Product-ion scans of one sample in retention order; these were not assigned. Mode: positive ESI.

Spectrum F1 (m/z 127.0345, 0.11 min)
> 60.986 → 4
> 70.979 → 4
> 80.990 → 2
> 95.005 → 11
> 107.023 → 3
> 108.985 → 26
> 109.023 → 38
> 117.926 → 9
> 127.035 → 100

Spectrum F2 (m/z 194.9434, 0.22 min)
> 58.962 → 7
> 84.960 → 100
> 88.954 → 7
> 104.945 → 16
> 104.956 → 9
> 106.973 → 10
> 109.026 → 6
> 120.953 → 11
> 138.964 → 6
> 148.944 → 9
> 150.961 → 26
> 160.911 → 5
> 161.922 → 13
> 176.958 → 9

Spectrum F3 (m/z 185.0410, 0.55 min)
> 88.961 → 3
> 136.980 → 6
> 138.934 → 8
> 152.950 → 8
> 152.977 → 10
> 166.957 → 74
> 166.993 → 42
> 167.163 → 2
> 167.913 → 4
> 170.990 → 13
> 175.936 → 8
> 182.917 → 7
> 185.042 → 100

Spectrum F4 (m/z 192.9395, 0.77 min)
> 84.957 → 9
> 88.990 → 5
> 128.964 → 7
> 146.936 → 1
> 146.980 → 12
> 147.009 → 2
> 160.984 → 2
> 161.002 → 9
> 164.936 → 2
> 174.895 → 3
> 174.967 → 14
> 174.995 → 5
> 182.916 → 11
> 192.940 → 100

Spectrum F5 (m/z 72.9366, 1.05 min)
> 58.968 → 100
> 58.995 → 4
> 59.471 → 17
> 61.030 → 9
> 72.936 → 99

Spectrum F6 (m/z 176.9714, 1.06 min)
> 84.958 → 26
> 130.964 → 100
> 130.997 → 5
> 144.991 → 2
> 148.968 → 3
> 158.927 → 3
> 158.971 → 18
> 158.993 → 6
> 176.971 → 30

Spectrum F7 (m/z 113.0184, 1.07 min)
> 64.996 → 2
> 68.981 → 6
> 76.997 → 4
> 81.995 → 8
> 84.960 → 38
> 89.969 → 6
> 92.991 → 5
> 94.939 → 3
> 95.008 → 100
> 95.053 → 6
> 96.952 → 7
> 103.947 → 3
> 113.018 → 52

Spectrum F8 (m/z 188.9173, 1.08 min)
> 60.987 → 19
> 84.959 → 97
> 114.917 → 52
> 122.968 → 43
> 124.992 → 10
> 132.914 → 10
> 138.964 → 22
> 144.925 → 27
> 152.980 → 100
> 156.888 → 25
> 156.919 → 21
> 156.968 → 18
> 169.926 → 12
> 171.013 → 19

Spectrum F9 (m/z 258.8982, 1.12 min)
> 106.947 → 10
> 122.925 → 100
> 123.032 → 4
> 135.024 → 7
> 153.026 → 9
> 171.044 → 9
> 195.055 → 10
> 204.902 → 20

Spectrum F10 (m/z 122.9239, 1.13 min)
> 84.957 → 4
> 94.957 → 8
> 95.009 → 23
> 104.965 → 7
> 104.984 → 1
> 122.923 → 100

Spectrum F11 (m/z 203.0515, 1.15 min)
> 96.001 → 33
> 96.019 → 7
> 112.107 → 8
> 113.903 → 31
> 120.953 → 49
> 122.964 → 15
> 136.983 → 10
> 152.981 → 97
> 157.019 → 31
> 166.956 → 18
> 166.996 → 20
> 167.189 → 6
> 185.012 → 26
> 203.051 → 100

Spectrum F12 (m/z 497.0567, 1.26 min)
> 183.971 → 2
> 196.887 → 2
> 196.952 → 18
> 226.962 → 15
> 249.024 → 2
> 256.970 → 11
> 286.979 → 3
> 301.011 → 3
> 307.029 → 3
> 316.993 → 100

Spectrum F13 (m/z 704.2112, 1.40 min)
> 362.095 → 5
> 533.153 → 39
> 533.655 → 17
> 623.075 → 1
> 704.210 → 100

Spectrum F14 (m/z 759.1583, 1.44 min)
> 170.996 → 3
> 203.019 → 4
> 243.015 → 9
> 261.028 → 22
> 273.025 → 7
> 321.049 → 17
> 351.053 → 6
> 381.068 → 13
> 417.045 → 100
> 418.048 → 4
> 441.090 → 89
> 442.092 → 4
> 501.114 → 7
> 543.116 → 3

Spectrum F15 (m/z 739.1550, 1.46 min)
> 109.026 → 10
> 127.039 → 7
> 128.962 → 8
> 187.933 → 12
> 216.980 → 8
> 275.994 → 39
> 276.998 → 100
> 288.997 → 19
> 305.969 → 11
> 305.995 → 16
> 307.008 → 89
> 337.020 → 15
> 337.065 → 11
> 397.040 → 78

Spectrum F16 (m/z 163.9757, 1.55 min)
> 84.957 → 5
> 101.939 → 5
> 103.951 → 6
> 104.961 → 10
> 106.961 → 8
> 107.995 → 7
> 116.984 → 5
> 131.950 → 73
> 133.967 → 17
> 145.967 → 5
> 147.037 → 6
> 147.958 → 7
> 149.999 → 7
> 163.976 → 100

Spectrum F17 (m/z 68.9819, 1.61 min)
> 67.035 → 100

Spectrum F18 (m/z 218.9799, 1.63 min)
> 56.966 → 4
> 126.968 → 3
> 168.956 → 5
> 170.995 → 7
> 172.975 → 42
> 174.994 → 4
> 182.936 → 11
> 182.967 → 4
> 186.890 → 7
> 200.980 → 11
> 201.019 → 13
> 201.042 → 6
> 202.996 → 10
> 218.980 → 100

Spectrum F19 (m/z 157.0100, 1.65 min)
> 60.949 → 12
> 83.082 → 12
> 84.959 → 4
> 112.990 → 18
> 120.953 → 10
> 120.979 → 11
> 123.005 → 5
> 133.998 → 24
> 138.917 → 2
> 138.964 → 31
> 139.012 → 15
> 139.037 → 19
> 143.015 → 11
> 157.011 → 100

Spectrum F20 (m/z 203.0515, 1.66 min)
> 58.997 → 36
> 74.059 → 26
> 93.032 → 21
> 101.040 → 35
> 122.967 → 16
> 125.010 → 16
> 136.930 → 40
> 137.998 → 14
> 138.959 → 14
> 152.979 → 100
> 166.995 → 41
> 184.963 → 12
> 185.026 → 11
> 203.052 → 53

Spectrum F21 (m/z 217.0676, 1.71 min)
> 84.960 → 28
> 120.953 → 9
> 140.917 → 11
> 142.915 → 12
> 149.997 → 16
> 150.960 → 16
> 153.941 → 12
> 154.950 → 17
> 170.995 → 9
> 180.951 → 10
> 180.974 → 41
> 184.883 → 9
> 184.955 → 9
> 198.933 → 100

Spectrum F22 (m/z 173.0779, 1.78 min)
> 60.983 → 17
> 83.018 → 20
> 106.953 → 16
> 108.975 → 17
> 121.952 → 22
> 122.968 → 30
> 124.964 → 98
> 126.949 → 15
> 136.931 → 100
> 140.961 → 25
> 141.003 → 17
> 142.965 → 25
> 154.939 → 21
> 154.973 → 50

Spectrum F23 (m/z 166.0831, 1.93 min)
> 79.985 → 8
> 80.971 → 12
> 84.960 → 9
> 89.967 → 11
> 101.953 → 7
> 103.971 → 37
> 104.965 → 11
> 112.991 → 12
> 120.981 → 24
> 121.978 → 10
> 132.905 → 9
> 133.910 → 9
> 147.959 → 8
> 166.083 → 100

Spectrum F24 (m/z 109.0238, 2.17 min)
> 59.007 → 5
> 76.977 → 13
> 76.999 → 15
> 79.012 → 18
> 80.992 → 9
> 81.032 → 8
> 83.954 → 17
> 90.977 → 6
> 99.006 → 4
> 99.955 → 18
> 99.985 → 7
> 101.007 → 9
> 102.011 → 5
> 109.025 → 100

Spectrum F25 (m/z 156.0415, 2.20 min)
> 56.963 → 51
> 62.982 → 39
> 68.999 → 63
> 89.970 → 100
> 100.933 → 54
> 106.921 → 19
> 112.050 → 74
> 114.957 → 32
> 116.929 → 29
> 123.985 → 39
> 138.015 → 28
> 138.932 → 31
> 138.964 → 66
> 146.933 → 27

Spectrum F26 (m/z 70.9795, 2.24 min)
> 55.978 → 3
> 70.979 → 100

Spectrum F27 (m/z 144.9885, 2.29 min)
> 69.032 → 9
> 80.961 → 7
> 84.958 → 23
> 85.028 → 3
> 99.019 → 5
> 99.042 → 9
> 100.930 → 3
> 100.952 → 3
> 101.987 → 3
> 114.945 → 2
> 126.937 → 5
> 127.038 → 18
> 135.977 → 9
> 144.992 → 100

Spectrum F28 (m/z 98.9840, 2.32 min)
> 70.979 → 23
> 71.953 → 4
> 82.961 → 3
> 84.996 → 3
> 98.984 → 100

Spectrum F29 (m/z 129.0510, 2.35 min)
> 55.933 → 4
> 56.941 → 2
> 74.955 → 1
> 84.959 → 4
> 97.002 → 3
> 98.950 → 1
> 100.931 → 11
> 100.952 → 2
> 101.007 → 1
> 109.023 → 2
> 110.957 → 2
> 111.005 → 1
> 118.968 → 1
> 129.052 → 100

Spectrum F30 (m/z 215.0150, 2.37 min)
> 81.068 → 10
> 84.957 → 61
> 108.960 → 33
> 118.920 → 16
> 136.930 → 100
> 140.915 → 97
> 158.967 → 18
> 164.954 → 14
> 168.955 → 7
> 178.929 → 18
> 178.972 → 19

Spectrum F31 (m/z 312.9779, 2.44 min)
> 153.003 → 14
> 164.981 → 8
> 192.934 → 10
> 204.973 → 11
> 206.988 → 13
> 208.967 → 9
> 215.012 → 14
> 222.918 → 9
> 222.987 → 10
> 248.963 → 100
> 250.979 → 10
> 276.906 → 33
> 276.931 → 12
> 280.894 → 9

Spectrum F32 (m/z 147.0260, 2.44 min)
> 56.942 → 20
> 57.933 → 5
> 68.982 → 100
> 79.981 → 5
> 82.980 → 5
> 84.936 → 4
> 84.960 → 20
> 85.014 → 6
> 87.006 → 26
> 100.931 → 15
> 101.007 → 7
> 111.005 → 5
> 114.989 → 8
> 116.991 → 5

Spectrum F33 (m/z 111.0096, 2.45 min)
> 68.996 → 9
> 75.003 → 11
> 82.995 → 6
> 83.007 → 5
> 84.957 → 11
> 92.946 → 14
> 92.978 → 7
> 93.012 → 100
> 101.940 → 10
> 101.965 → 7
> 111.010 → 76

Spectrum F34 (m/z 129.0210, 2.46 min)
> 55.934 → 18
> 56.941 → 76
> 56.964 → 8
> 68.982 → 22
> 68.996 → 57
> 70.064 → 10
> 79.013 → 46
> 82.064 → 18
> 83.009 → 21
> 84.959 → 29
> 84.985 → 11
> 97.003 → 100
> 101.951 → 14
> 110.974 → 9

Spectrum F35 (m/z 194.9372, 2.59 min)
> 84.960 → 23
> 130.964 → 44
> 131.019 → 34
> 146.967 → 11
> 148.956 → 8
> 149.027 → 12
> 162.989 → 29
> 163.012 → 4
> 176.910 → 29
> 176.968 → 49
> 177.029 → 41
> 177.934 → 24
> 185.897 → 19
> 194.935 → 100

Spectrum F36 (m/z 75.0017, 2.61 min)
> 57.031 → 39
> 57.229 → 6
> 60.985 → 26
> 75.002 → 100

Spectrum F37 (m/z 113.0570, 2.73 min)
> 54.945 → 58
> 56.961 → 17
> 58.967 → 100
> 60.988 → 60
> 62.982 → 63
> 64.997 → 71
> 68.981 → 91
> 75.000 → 42
> 84.956 → 38
> 84.966 → 14
> 87.935 → 73
> 87.951 → 16
> 92.992 → 7
> 95.010 → 99

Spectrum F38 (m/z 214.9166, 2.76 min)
> 84.958 → 100
> 136.930 → 36
> 140.916 → 75
> 148.966 → 10
> 151.923 → 15
> 157.909 → 20
> 166.977 → 12
> 178.975 → 17
> 182.970 → 8
> 184.932 → 10
> 186.908 → 9
> 187.903 → 9
> 196.989 → 8
> 214.913 → 10

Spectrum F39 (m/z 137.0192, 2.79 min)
> 59.929 → 9
> 80.993 → 6
> 86.964 → 14
> 90.946 → 7
> 100.933 → 6
> 101.008 → 26
> 105.943 → 12
> 116.965 → 6
> 118.944 → 19
> 118.954 → 16
> 118.982 → 15
> 119.010 → 37
> 126.951 → 6
> 137.019 → 100

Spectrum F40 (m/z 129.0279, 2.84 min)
> 56.941 → 80
> 57.068 → 13
> 68.982 → 36
> 68.996 → 14
> 79.012 → 35
> 82.988 → 9
> 83.008 → 10
> 83.083 → 11
> 84.959 → 66
> 94.986 → 8
> 97.003 → 100
> 100.932 → 22
> 100.954 → 27
> 110.999 → 13

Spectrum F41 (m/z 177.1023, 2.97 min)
> 84.958 → 10
> 98.981 → 3
> 120.078 → 2
> 127.038 → 5
> 130.903 → 4
> 130.964 → 57
> 131.010 → 3
> 144.990 → 13
> 158.951 → 3
> 158.973 → 6
> 159.011 → 3
> 177.101 → 100

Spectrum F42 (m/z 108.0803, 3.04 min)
> 55.946 → 11
> 56.965 → 7
> 59.004 → 13
> 60.010 → 4
> 74.932 → 3
> 79.013 → 3
> 79.986 → 1
> 84.957 → 19
> 85.004 → 1
> 98.955 → 6
> 108.079 → 100

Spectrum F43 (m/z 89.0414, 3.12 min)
> 56.941 → 3
> 56.965 → 4
> 56.989 → 4
> 57.070 → 2
> 59.030 → 100
> 60.986 → 11
> 70.979 → 6
> 71.929 → 4
> 75.025 → 7
> 84.959 → 5
> 89.040 → 4

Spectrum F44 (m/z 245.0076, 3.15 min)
> 98.984 → 9
> 176.962 → 11
> 178.975 → 22
> 180.957 → 8
> 186.115 → 9
> 194.943 → 10
> 194.971 → 100
> 196.951 → 12
> 208.988 → 11
> 209.024 → 14
> 210.963 → 9
> 212.983 → 14
> 221.888 → 13
> 226.995 → 9

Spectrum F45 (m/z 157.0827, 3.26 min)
> 58.998 → 22
> 92.899 → 21
> 94.997 → 100
> 95.033 → 7
> 98.914 → 16
> 98.978 → 73
> 111.006 → 57
> 112.974 → 37
> 116.937 → 33
> 120.936 → 9
> 121.003 → 49
> 138.951 → 18
> 147.906 → 32
> 157.084 → 43

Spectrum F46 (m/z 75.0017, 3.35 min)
> 55.003 → 94
> 57.031 → 44
> 75.001 → 100

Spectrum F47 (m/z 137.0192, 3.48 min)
> 56.962 → 4
> 60.938 → 5
> 80.943 → 8
> 84.959 → 6
> 86.964 → 12
> 90.948 → 10
> 92.963 → 24
> 101.010 → 11
> 108.985 → 24
> 118.920 → 11
> 118.940 → 14
> 118.987 → 13
> 119.008 → 44
> 137.018 → 100

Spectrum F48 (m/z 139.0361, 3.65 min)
> 58.959 → 11
> 59.005 → 9
> 74.931 → 16
> 75.002 → 40
> 84.960 → 38
> 88.952 → 41
> 89.017 → 34
> 90.992 → 16
> 93.011 → 22
> 96.083 → 15
> 97.956 → 33
> 108.938 → 10
> 120.952 → 100
> 121.002 → 17

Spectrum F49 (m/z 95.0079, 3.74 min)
> 64.999 → 12
> 65.036 → 1
> 72.894 → 1
> 75.004 → 7
> 76.960 → 2
> 76.997 → 23
> 77.028 → 1
> 84.957 → 3
> 92.992 → 12
> 93.012 → 7
> 95.009 → 100

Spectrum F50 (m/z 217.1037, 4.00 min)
> 84.958 → 73
> 129.073 → 12
> 150.964 → 13
> 157.006 → 18
> 166.957 → 25
> 166.993 → 14
> 168.946 → 19
> 168.960 → 14
> 180.968 → 16
> 184.885 → 17
> 198.868 → 19
> 198.930 → 100
> 198.979 → 12
> 217.104 → 100

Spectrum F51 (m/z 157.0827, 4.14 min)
> 68.999 → 35
> 69.068 → 67
> 89.968 → 28
> 92.897 → 73
> 102.965 → 80
> 106.987 → 32
> 107.027 → 37
> 120.952 → 36
> 121.004 → 100
> 122.958 → 91
> 128.949 → 40
> 133.881 → 20
> 138.966 → 73
> 157.084 → 61

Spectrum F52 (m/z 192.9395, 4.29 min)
> 114.985 → 7
> 116.928 → 7
> 146.933 → 5
> 146.977 → 7
> 151.927 → 10
> 159.980 → 9
> 160.981 → 21
> 161.020 → 9
> 174.943 → 13
> 174.958 → 12
> 174.997 → 23
> 175.025 → 15
> 177.112 → 8
> 192.939 → 100

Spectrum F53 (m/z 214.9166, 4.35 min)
> 84.958 → 23
> 96.927 → 19
> 136.930 → 22
> 140.915 → 100
> 158.927 → 18
> 169.099 → 15
> 178.927 → 15
> 178.975 → 16
> 180.890 → 16
> 182.967 → 23
> 186.903 → 22
> 189.892 → 17
> 197.170 → 20
> 214.916 → 30

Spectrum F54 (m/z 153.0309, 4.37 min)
> 58.943 → 9
> 73.004 → 10
> 84.959 → 85
> 88.952 → 100
> 90.993 → 17
> 93.014 → 62
> 103.008 → 9
> 104.946 → 12
> 104.958 → 31
> 105.007 → 16
> 106.992 → 21
> 107.028 → 31
> 109.958 → 9
> 122.968 → 91

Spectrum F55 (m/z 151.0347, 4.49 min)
> 90.977 → 2
> 101.007 → 2
> 118.921 → 9
> 118.979 → 7
> 119.010 → 8
> 123.968 → 1
> 127.949 → 6
> 132.899 → 4
> 132.954 → 7
> 132.987 → 4
> 133.024 → 40
> 133.076 → 3
> 134.978 → 15
> 151.035 → 100

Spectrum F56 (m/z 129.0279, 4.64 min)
> 55.934 → 9
> 56.942 → 53
> 68.983 → 44
> 78.960 → 12
> 82.960 → 9
> 83.011 → 30
> 84.957 → 47
> 85.012 → 19
> 97.004 → 100
> 100.929 → 8
> 100.952 → 21
> 109.009 → 5
> 109.024 → 20
> 120.956 → 18

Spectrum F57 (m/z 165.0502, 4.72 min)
> 88.968 → 10
> 96.992 → 3
> 101.008 → 8
> 130.944 → 4
> 132.903 → 5
> 132.957 → 100
> 133.034 → 29
> 133.071 → 3
> 139.973 → 5
> 146.959 → 20
> 147.011 → 5
> 148.944 → 5
> 149.004 → 4
> 165.051 → 35

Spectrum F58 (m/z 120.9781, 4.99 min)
> 60.985 → 3
> 61.039 → 5
> 75.001 → 4
> 84.959 → 78
> 88.952 → 32
> 88.967 → 11
> 88.983 → 4
> 90.993 → 6
> 93.012 → 25
> 102.969 → 100
> 103.005 → 28
> 103.036 → 3
> 104.974 → 3
> 120.979 → 9

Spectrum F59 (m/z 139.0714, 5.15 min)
> 74.999 → 9
> 88.951 → 4
> 102.968 → 10
> 106.956 → 11
> 107.028 → 12
> 111.012 → 5
> 115.967 → 10
> 120.951 → 8
> 120.979 → 13
> 121.002 → 8
> 121.042 → 14
> 122.948 → 7
> 129.964 → 11
> 139.071 → 100

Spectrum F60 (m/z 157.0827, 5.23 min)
> 56.963 → 16
> 74.932 → 56
> 78.982 → 11
> 84.958 → 21
> 92.948 → 31
> 92.975 → 43
> 95.006 → 19
> 95.086 → 35
> 97.009 → 26
> 157.084 → 100

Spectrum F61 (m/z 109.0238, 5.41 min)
> 63.025 → 5
> 68.052 → 3
> 76.930 → 2
> 79.013 → 12
> 82.976 → 3
> 83.957 → 2
> 84.959 → 8
> 99.967 → 2
> 102.009 → 5
> 102.035 → 1
> 106.008 → 1
> 107.004 → 7
> 109.024 → 100

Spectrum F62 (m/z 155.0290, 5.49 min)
> 76.999 → 3
> 90.903 → 2
> 95.009 → 10
> 122.928 → 3
> 123.002 → 100
> 126.946 → 2
> 136.931 → 7
> 136.952 → 5
> 137.023 → 4
> 140.944 → 2
> 155.029 → 71

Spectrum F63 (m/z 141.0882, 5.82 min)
> 56.964 → 29
> 68.984 → 86
> 76.926 → 22
> 79.051 → 52
> 82.943 → 60
> 82.979 → 4
> 95.006 → 85
> 100.930 → 9
> 101.015 → 38
> 107.009 → 23
> 108.974 → 66
> 109.020 → 100

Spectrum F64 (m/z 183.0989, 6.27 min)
> 105.980 → 49
> 108.959 → 50
> 118.963 → 29
> 119.010 → 27
> 125.918 → 27
> 132.904 → 67
> 133.023 → 37
> 135.025 → 34
> 136.930 → 100
> 146.927 → 27
> 147.036 → 34
> 150.911 → 69
> 150.997 → 45
> 154.948 → 28

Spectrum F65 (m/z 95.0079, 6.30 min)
> 75.004 → 18
> 75.051 → 1
> 76.996 → 6
> 92.994 → 2
> 95.008 → 100

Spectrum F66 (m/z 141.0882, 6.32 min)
> 70.995 → 7
> 76.928 → 14
> 76.996 → 27
> 95.006 → 42
> 97.064 → 55
> 108.977 → 74
> 109.022 → 38
> 141.085 → 100

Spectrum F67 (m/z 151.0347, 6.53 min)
> 56.942 → 16
> 57.016 → 15
> 73.002 → 20
> 84.960 → 61
> 86.954 → 34
> 88.996 → 24
> 100.930 → 11
> 100.954 → 22
> 101.009 → 18
> 102.946 → 11
> 103.014 → 100
> 119.010 → 22
> 122.942 → 14
> 133.020 → 13

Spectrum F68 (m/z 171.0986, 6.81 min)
> 88.953 → 11
> 90.994 → 9
> 104.956 → 13
> 105.963 → 10
> 108.995 → 9
> 119.009 → 9
> 120.952 → 39
> 121.005 → 59
> 122.968 → 100
> 135.019 → 20
> 138.963 → 61
> 139.016 → 11
> 149.081 → 9
> 152.980 → 84

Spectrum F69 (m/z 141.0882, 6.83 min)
> 56.991 → 33
> 71.048 → 13
> 76.928 → 64
> 77.006 → 27
> 78.965 → 21
> 79.012 → 100
> 92.957 → 49
> 92.993 → 40
> 96.924 → 80
> 107.003 → 63
> 109.024 → 43
> 118.967 → 23
> 122.909 → 13
> 122.953 → 37

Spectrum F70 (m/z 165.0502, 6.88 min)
> 56.941 → 34
> 68.982 → 16
> 86.953 → 46
> 88.968 → 100
> 89.948 → 10
> 100.931 → 80
> 101.006 → 13
> 103.014 → 19
> 104.992 → 9
> 117.029 → 33
> 132.902 → 12
> 133.023 → 19
> 146.959 → 23
> 147.003 → 11

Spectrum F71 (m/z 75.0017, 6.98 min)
> 65.975 → 70
> 75.000 → 100

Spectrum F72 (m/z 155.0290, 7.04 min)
> 55.933 → 2
> 84.960 → 8
> 90.904 → 2
> 99.005 → 7
> 123.003 → 100
> 124.049 → 3
> 124.937 → 3
> 124.963 → 6
> 136.930 → 5
> 136.970 → 3
> 137.004 → 3
> 137.016 → 2
> 146.962 → 5
> 155.028 → 60

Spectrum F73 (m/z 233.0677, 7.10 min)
> 56.961 → 17
> 70.980 → 46
> 84.960 → 77
> 96.996 → 49
> 112.989 → 18
> 118.921 → 13
> 122.954 → 12
> 129.021 → 74
> 136.933 → 29
> 140.912 → 34
> 151.056 → 24
> 168.943 → 14
> 187.026 → 29
> 187.064 → 100

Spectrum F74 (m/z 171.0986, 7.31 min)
> 56.963 → 12
> 62.980 → 31
> 84.959 → 24
> 88.954 → 6
> 90.995 → 36
> 119.006 → 28
> 120.956 → 50
> 121.005 → 83
> 122.969 → 87
> 135.018 → 33
> 138.963 → 100
> 138.995 → 7
> 152.978 → 67
> 153.028 → 10

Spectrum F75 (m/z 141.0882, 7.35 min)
> 51.939 → 17
> 76.997 → 18
> 79.014 → 100
> 82.980 → 20
> 92.956 → 24
> 103.052 → 14
> 108.973 → 25
> 109.024 → 37
> 110.006 → 12
> 116.931 → 22
> 117.948 → 27
> 122.945 → 17
> 122.986 → 13
> 123.118 → 16

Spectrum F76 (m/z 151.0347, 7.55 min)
> 56.963 → 12
> 75.001 → 12
> 81.956 → 11
> 84.960 → 67
> 86.957 → 52
> 88.969 → 13
> 88.998 → 54
> 100.954 → 9
> 103.013 → 100
> 118.971 → 8
> 119.008 → 44
> 120.908 → 14
> 123.010 → 11
> 133.022 → 42

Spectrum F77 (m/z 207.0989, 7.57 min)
> 81.034 → 37
> 84.960 → 58
> 127.965 → 50
> 142.981 → 38
> 149.964 → 30
> 151.914 → 33
> 154.975 → 53
> 156.978 → 100
> 156.994 → 56
> 165.886 → 36
> 168.992 → 30
> 188.944 → 54
> 189.012 → 43
> 207.099 → 49

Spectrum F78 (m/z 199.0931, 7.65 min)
> 57.068 → 16
> 84.960 → 100
> 126.965 → 16
> 134.941 → 26
> 135.019 → 24
> 136.981 → 21
> 150.964 → 49
> 154.914 → 22
> 166.959 → 28
> 166.982 → 17
> 177.897 → 20
> 180.969 → 31
> 181.002 → 16
> 181.018 → 24

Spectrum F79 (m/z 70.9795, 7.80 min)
> 70.980 → 23
> 71.019 → 1
> 71.049 → 100
> 71.092 → 1

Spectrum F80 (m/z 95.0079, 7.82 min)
> 75.000 → 11
> 76.996 → 3
> 77.022 → 10
> 77.971 → 1
> 92.993 → 15
> 93.028 → 1
> 95.009 → 100

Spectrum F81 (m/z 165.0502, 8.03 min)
> 56.942 → 35
> 68.981 → 16
> 84.960 → 11
> 86.953 → 41
> 88.967 → 100
> 100.931 → 54
> 101.008 → 20
> 103.014 → 44
> 116.962 → 7
> 117.030 → 10
> 132.902 → 16
> 132.958 → 9
> 133.023 → 8
> 146.958 → 18

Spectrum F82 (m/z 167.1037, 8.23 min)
> 57.933 → 20
> 58.942 → 22
> 84.959 → 100
> 88.953 → 77
> 102.936 → 14
> 106.980 → 14
> 109.959 → 18
> 118.978 → 19
> 120.952 → 24
> 121.062 → 14
> 130.928 → 19
> 130.944 → 17
> 135.020 → 21
> 136.984 → 18

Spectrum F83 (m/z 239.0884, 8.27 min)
> 84.959 → 21
> 160.937 → 100
> 166.925 → 29
> 170.967 → 27
> 172.920 → 42
> 174.950 → 55
> 181.906 → 60
> 188.932 → 93
> 188.966 → 37
> 192.962 → 30
> 206.948 → 40
> 207.100 → 47
> 221.879 → 20
> 239.090 → 81

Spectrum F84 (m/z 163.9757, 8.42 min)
> 55.934 → 6
> 85.943 → 14
> 101.940 → 14
> 130.966 → 8
> 131.951 → 38
> 132.957 → 17
> 133.962 → 12
> 146.004 → 6
> 146.038 → 5
> 147.902 → 5
> 148.003 → 6
> 154.928 → 5
> 154.954 → 12
> 163.975 → 100

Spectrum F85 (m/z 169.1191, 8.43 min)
> 78.948 → 25
> 81.000 → 19
> 84.961 → 31
> 88.932 → 44
> 90.948 → 77
> 103.015 → 37
> 118.961 → 26
> 119.007 → 100
> 133.023 → 46
> 136.926 → 25
> 136.976 → 39
> 137.021 → 27
> 140.982 → 24
> 144.924 → 19

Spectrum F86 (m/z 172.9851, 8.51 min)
> 90.112 → 1
> 97.065 → 10
> 97.091 → 1
> 112.990 → 7
> 122.913 → 1
> 140.950 → 9
> 141.005 → 21
> 144.972 → 12
> 150.018 → 1
> 154.974 → 28
> 155.107 → 7
> 155.134 → 1
> 172.987 → 100

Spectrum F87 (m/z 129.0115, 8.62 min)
> 52.949 → 7
> 55.054 → 8
> 56.942 → 76
> 68.984 → 31
> 69.067 → 9
> 76.995 → 13
> 79.011 → 17
> 82.962 → 7
> 83.009 → 23
> 84.958 → 28
> 97.003 → 100
> 100.953 → 17
> 101.095 → 11
> 116.930 → 9

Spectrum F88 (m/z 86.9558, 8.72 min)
> 55.002 → 100
> 56.942 → 21
> 58.960 → 53
> 68.985 → 9
> 86.954 → 65

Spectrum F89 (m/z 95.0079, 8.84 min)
> 62.981 → 2
> 66.983 → 3
> 76.997 → 14
> 86.028 → 10
> 95.007 → 100

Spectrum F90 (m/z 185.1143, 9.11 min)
> 73.013 → 28
> 85.064 → 33
> 100.963 → 18
> 104.956 → 19
> 107.084 → 28
> 121.003 → 35
> 122.967 → 81
> 124.083 → 20
> 131.921 → 26
> 135.021 → 27
> 136.985 → 100
> 137.955 → 49
> 152.979 → 83
> 166.996 → 72

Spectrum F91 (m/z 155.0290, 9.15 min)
> 74.104 → 4
> 76.995 → 4
> 84.957 → 4
> 122.875 → 3
> 122.930 → 9
> 123.004 → 100
> 123.052 → 2
> 125.008 → 5
> 127.033 → 8
> 131.948 → 6
> 136.929 → 4
> 136.948 → 3
> 137.009 → 10
> 155.030 → 23

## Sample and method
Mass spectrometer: 6545 Q-TOF LC/MS
Sample: run type: blank
Title: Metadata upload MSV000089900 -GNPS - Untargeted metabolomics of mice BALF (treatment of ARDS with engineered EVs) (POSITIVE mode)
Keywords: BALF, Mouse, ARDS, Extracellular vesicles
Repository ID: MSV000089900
